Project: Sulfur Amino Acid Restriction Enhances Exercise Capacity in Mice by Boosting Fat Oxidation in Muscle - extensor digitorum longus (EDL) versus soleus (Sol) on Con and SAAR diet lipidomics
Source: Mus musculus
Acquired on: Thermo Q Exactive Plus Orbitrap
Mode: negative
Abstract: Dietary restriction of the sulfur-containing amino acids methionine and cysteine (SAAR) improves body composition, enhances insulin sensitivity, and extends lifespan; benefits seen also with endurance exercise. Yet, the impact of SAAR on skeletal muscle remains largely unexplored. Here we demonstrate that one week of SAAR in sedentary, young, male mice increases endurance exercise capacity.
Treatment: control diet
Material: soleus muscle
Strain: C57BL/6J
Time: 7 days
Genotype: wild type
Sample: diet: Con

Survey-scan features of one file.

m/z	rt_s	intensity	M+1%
449.254	811	3.6e5	31
698.309	811	3.4e5	-
438.078	811	2.1e5	-
440.075	811	1.8e5	-
549.407	811	1.5e5	-
593.551	813	5.4e5	41
718.613	813	5.3e5	-
639.442	813	5.1e5	51
802.535	813	5.1e5	51
822.529	813	3.3e5	80
601.427	813	2.1e5	-
793.627	813	2.1e5	-
923.582	813	1.9e5	-
633.583	813	1.8e5	-
737.674	813	1.7e5	-
804.619	813	1.5e5	-
733.565	813	1.4e5	-
747.645	813	1.4e5	-
792.281	814	1.9e5	-
786.302	814	1.8e5	-
803.615	814	1.7e5	-
821.553	814	1.4e5	-
467.303	814	1.4e5	-
766.515	816	1.1e6	47
758.580	816	7.8e5	-
716.524	816	6.3e5	45
627.443	816	5.9e5	47
453.395	816	4.5e5	23
793.534	816	3.9e5	-
789.865	816	3.5e5	46
451.416	816	2.6e5	-
579.393	816	1.7e5	-
944.601	816	1.5e5	-
519.405	816	1.4e5	-
686.310	817	1.3e6	28
810.543	817	1.1e6	56
938.592	817	9.7e5	66
737.497	817	8.2e5	-
748.493	817	8.1e5	56
312.291	817	6.2e5	-
383.353	817	6.1e5	21
288.031	817	4.4e5	-
640.304	817	3.1e5	54
516.288	817	2.8e5	-
733.600	817	2.8e5	39
309.102	817	1.8e5	-
896.540	817	1.8e5	-
807.623	817	1.7e5	-
659.549	817	1.4e5	-
718.482	818	1.3e6	44
703.299	818	1.1e6	31
852.576	818	1.1e6	57
676.281	818	8.8e5	30
709.432	818	6.8e5	48
768.497	818	6.5e5	51
757.647	818	5.1e5	48
476.276	818	2.7e5	-
680.317	818	1.9e5	-
496.282	818	1.9e5	-
661.506	818	1.8e5	60
734.538	818	1.5e5	-
857.598	818	1.5e5	-
965.762	818	1.5e5	-
666.240	820	1.3e6	28
563.541	820	7.6e5	44
892.597	820	7.2e5	23
649.614	820	4.4e5	55
880.606	820	3.4e5	48
778.596	820	2.1e5	-
886.504	820	1.4e5	-
839.619	821	8.0e5	53
785.801	821	6.8e5	52
439.379	821	6.4e5	27
787.198	821	4.8e5	50
284.260	821	3.6e5	-
849.503	821	3.1e5	48
805.607	821	2.9e5	59
363.327	821	2.5e5	-
426.338	821	1.9e5	-
700.900	821	1.6e5	-
844.469	821	1.5e5	-
966.763	821	1.5e5	-
800.583	821	1.4e5	-
950.517	821	1.4e5	-
407.389	823	7.6e5	27
734.311	823	3.8e5	42
707.620	823	3.1e5	47
396.393	823	2.3e5	-
899.581	823	2.2e5	-
467.447	823	2.0e5	-
403.322	823	1.8e5	-
425.364	824	1.2e6	-
532.379	824	4.7e5	43
326.270	824	2.6e5	-
832.548	825	5.8e5	54
533.421	825	4.4e5	-
694.483	825	2.3e5	-
509.295	825	2.2e5	-
952.583	825	1.8e5	-
559.437	825	1.8e5	-
577.447	827	1.4e6	41
851.564	827	1.2e6	-
872.580	827	8.0e5	52
679.625	827	6.1e5	49
568.496	827	2.0e5	-
908.556	827	2.0e5	-
522.358	828	8.5e5	43
971.626	828	2.9e5	67
865.378	829	1.2e6	-
292.025	829	3.1e5	-
867.386	829	2.0e5	-
637.542	829	1.7e5	-
249.149	829	1.6e5	-
670.482	829	1.4e5	-
863.760	831	1.1e6	-
802.563	831	6.5e5	58
815.827	831	4.0e5	-
823.569	831	2.7e5	-
291.989	831	1.5e5	-
715.599	832	1.1e6	53
341.270	832	3.4e5	18
593.441	832	3.2e5	57
894.586	832	1.5e5	-
465.358	834	1.5e5	-
787.657	835	3.7e5	53
692.324	835	3.3e5	-
517.290	835	2.2e5	-
565.556	835	1.4e5	-
220.147	836	1.1e6	-
725.641	836	1.1e6	-
751.697	836	7.4e5	60
775.619	836	7.2e5	60
800.525	836	6.6e5	42
766.539	836	6.6e5	62
939.850	836	6.2e5	-
955.845	836	5.8e5	-
709.646	836	5.7e5	-
773.640	836	5.7e5	-
967.881	836	5.6e5	50
983.874	836	5.5e5	54
822.565	836	5.2e5	-
607.566	836	4.7e5	50
337.236	836	4.7e5	-
426.367	836	3.7e5	-
437.342	836	3.7e5	-
834.566	836	3.6e5	-
701.584	836	3.3e5	43
234.976	836	3.1e5	-
487.328	836	3.1e5	-
757.611	836	3.0e5	-
449.254	836	2.7e5	-
465.307	836	2.7e5	-
691.625	836	2.6e5	-
803.651	836	2.2e5	-
333.156	836	2.2e5	-
771.625	836	2.1e5	-
553.484	836	1.9e5	-
777.696	836	1.8e5	-
273.134	836	1.7e5	-
617.456	836	1.6e5	-
493.462	836	1.5e5	-
621.548	836	1.4e5	-
488.379	838	1.3e6	-
806.534	838	1.3e6	40
489.356	838	1.3e6	36
503.371	838	1.2e6	33
824.557	838	1.2e6	50
395.389	838	1.0e6	-
912.554	838	8.4e5	42
937.607	838	7.9e5	46
726.508	838	7.7e5	-
867.549	838	7.6e5	57
665.610	838	7.2e5	58
533.384	838	7.1e5	-
712.490	838	7.1e5	41
797.603	838	7.0e5	46
750.510	838	6.9e5	47
594.509	838	6.4e5	31
435.203	838	5.8e5	-
874.593	838	5.1e5	59
365.267	838	4.5e5	-
647.597	838	3.9e5	65
787.621	838	3.9e5	-
819.548	838	3.8e5	-
922.579	838	3.8e5	67
477.249	838	3.7e5	-
820.550	838	3.7e5	-
848.582	838	3.6e5	-
801.564	838	3.5e5	-
780.558	838	3.4e5	-
242.176	838	3.4e5	-
782.571	838	3.4e5	-
846.567	838	3.3e5	-
326.188	838	3.3e5	-
488.360	838	3.2e5	-
439.359	838	3.0e5	-
502.375	838	3.0e5	-
801.639	838	2.7e5	-
519.367	838	2.6e5	-
694.643	838	2.6e5	-
663.595	838	2.5e5	-
465.431	838	2.4e5	-
940.645	838	2.4e5	-
285.207	838	2.4e5	-
495.442	838	2.4e5	-
340.203	838	2.3e5	-
481.463	838	2.1e5	-
991.706	838	2.1e5	-
215.092	838	2.1e5	-
467.410	838	1.9e5	-
245.103	838	1.9e5	-
765.658	838	1.8e5	-
231.087	838	1.8e5	-
271.228	838	1.7e5	-
726.638	839	1.3e6	-
727.644	839	1.1e6	35
265.148	839	8.1e5	-
997.867	839	7.7e5	49
577.556	839	6.7e5	-
513.489	839	6.2e5	38
691.557	839	5.8e5	47
615.441	839	5.6e5	41
876.576	839	5.2e5	-
456.087	839	4.8e5	-
848.543	839	4.6e5	56
754.666	839	4.6e5	-
768.555	839	4.5e5	-
593.588	839	4.3e5	-
619.569	839	4.0e5	-
570.466	839	3.9e5	-
705.643	839	3.8e5	60
497.359	839	3.5e5	-
752.273	839	3.0e5	-
663.629	839	2.9e5	61
341.109	839	2.9e5	-
309.173	839	2.9e5	-
893.564	839	2.8e5	-
844.550	839	2.8e5	71
717.572	839	2.7e5	-
628.445	839	2.6e5	-
312.172	839	2.6e5	-
445.369	839	2.6e5	-
793.628	839	2.4e5	-
675.629	839	2.0e5	-
698.604	839	1.9e5	-
503.411	839	1.9e5	-
793.693	839	1.8e5	-
733.600	839	1.8e5	-
862.563	839	1.7e5	-
838.566	840	4.7e5	-
327.233	840	4.6e5	-
597.327	840	4.1e5	49
972.593	840	3.8e5	-
693.638	840	2.8e5	-
756.555	840	2.1e5	-
716.302	840	2.1e5	-
597.486	840	1.8e5	-
965.762	840	1.6e5	-
813.596	842	8.6e5	46
991.492	842	3.8e5	56
924.597	842	3.0e5	63
828.573	842	2.7e5	48
309.102	842	2.6e5	-
778.595	842	2.0e5	-
858.594	842	1.4e5	-
718.574	843	8.0e5	-
533.421	843	7.0e5	43
839.619	843	5.5e5	80
710.434	843	3.8e5	-
948.592	843	3.7e5	62
825.636	843	2.5e5	-
825.503	845	6.3e5	45
871.625	845	5.3e5	50
823.620	845	4.9e5	48
601.428	845	3.8e5	-
862.429	845	3.8e5	58
745.408	845	3.7e5	62
918.569	845	2.5e5	-
938.385	845	2.1e5	-
841.805	845	1.7e5	-
676.280	846	1.3e6	27
748.329	846	9.6e5	37
699.729	846	8.6e5	33
952.583	846	7.2e5	60
501.416	846	6.4e5	32
700.905	846	6.3e5	-
459.327	846	5.8e5	32
888.619	846	5.2e5	54
439.379	846	3.2e5	23
777.588	846	2.6e5	-
776.583	846	2.6e5	-
405.036	846	2.5e5	-
560.280	846	2.3e5	-
735.652	846	1.9e5	-
820.578	846	1.8e5	-
476.275	847	1.2e6	24
496.282	847	9.0e5	30
456.270	847	3.2e5	-
540.271	847	2.1e5	-
536.295	847	2.0e5	-
682.286	847	2.0e5	-
730.617	847	1.8e5	-
940.607	847	1.7e5	84
561.526	849	4.0e5	54
746.641	849	3.6e5	-
870.600	849	2.6e5	-
556.301	849	2.3e5	-
896.539	849	2.0e5	-
637.468	849	1.9e5	-
696.631	849	1.6e5	-
588.477	849	1.4e5	-
456.087	850	6.3e5	29
862.538	850	4.4e5	54
725.670	850	3.9e5	-
793.272	850	2.1e5	-
612.523	850	1.9e5	-
614.538	850	1.7e5	-
609.584	850	1.7e5	-
874.580	852	9.0e5	60
768.530	852	8.2e5	29
778.560	852	6.0e5	49
567.512	852	4.0e5	42
655.421	852	3.4e5	59
523.310	853	1.4e6	30
718.538	853	6.9e5	47
582.511	853	2.8e5	-
553.283	853	2.5e5	-
721.645	853	2.1e5	28
493.263	853	1.8e5	-
702.508	853	1.4e5	-
577.448	854	4.6e5	50
395.353	854	4.0e5	-
851.523	854	3.1e5	51
625.426	854	1.9e5	-
479.447	854	1.5e5	-
354.346	854	1.4e5	-
787.818	856	1.0e6	51
789.250	856	4.9e5	51
789.211	856	4.2e5	-
824.538	856	3.1e5	-
687.544	856	2.0e5	43
763.681	856	1.6e5	-
915.598	857	1.2e6	-
804.293	857	8.9e5	40
930.580	857	3.3e5	60
948.597	857	2.7e5	-
757.611	857	2.3e5	-
834.567	857	1.5e5	-
421.330	857	1.5e5	-
854.592	858	1.4e6	52
672.498	858	9.4e5	42
661.614	858	8.8e5	46
741.663	858	7.9e5	-
758.513	858	5.3e5	-
969.610	858	3.4e5	62
291.160	858	2.6e5	-
595.458	858	2.3e5	50
559.437	858	2.3e5	-
607.604	858	2.2e5	-
566.480	858	2.1e5	-
776.623	858	1.6e5	-
888.574	858	1.5e5	-
533.421	860	1.0e6	37
593.442	860	9.3e5	37
815.626	860	3.5e5	46
589.557	860	2.8e5	42
707.656	860	1.8e5	-
247.170	860	1.5e5	-
844.548	860	1.5e5	-
763.850	860	1.5e5	-
827.552	860	1.4e5	-
590.286	861	1.2e6	29
765.210	861	1.4e5	-
838.574	863	7.1e5	54
587.385	863	6.1e5	40
836.542	863	1.8e5	-
341.109	863	1.5e5	-
802.596	864	1.4e6	46
804.577	864	1.1e6	62
773.533	864	9.7e5	-
365.342	864	8.8e5	29
817.860	864	7.7e5	-
791.627	864	6.8e5	-
719.654	864	3.1e5	50
563.468	864	3.1e5	-
734.512	864	2.5e5	-
630.462	864	2.1e5	31
639.483	864	1.9e5	-
567.499	864	1.7e5	-
744.556	865	1.3e6	50
819.344	865	8.1e5	-
821.565	865	6.8e5	62
635.600	865	4.6e5	41
904.607	865	3.5e5	63
680.317	865	3.1e5	-
786.280	865	3.1e5	-
786.612	867	7.3e5	64
775.616	867	2.4e5	-
749.669	867	1.9e5	61
793.629	867	1.7e5	-
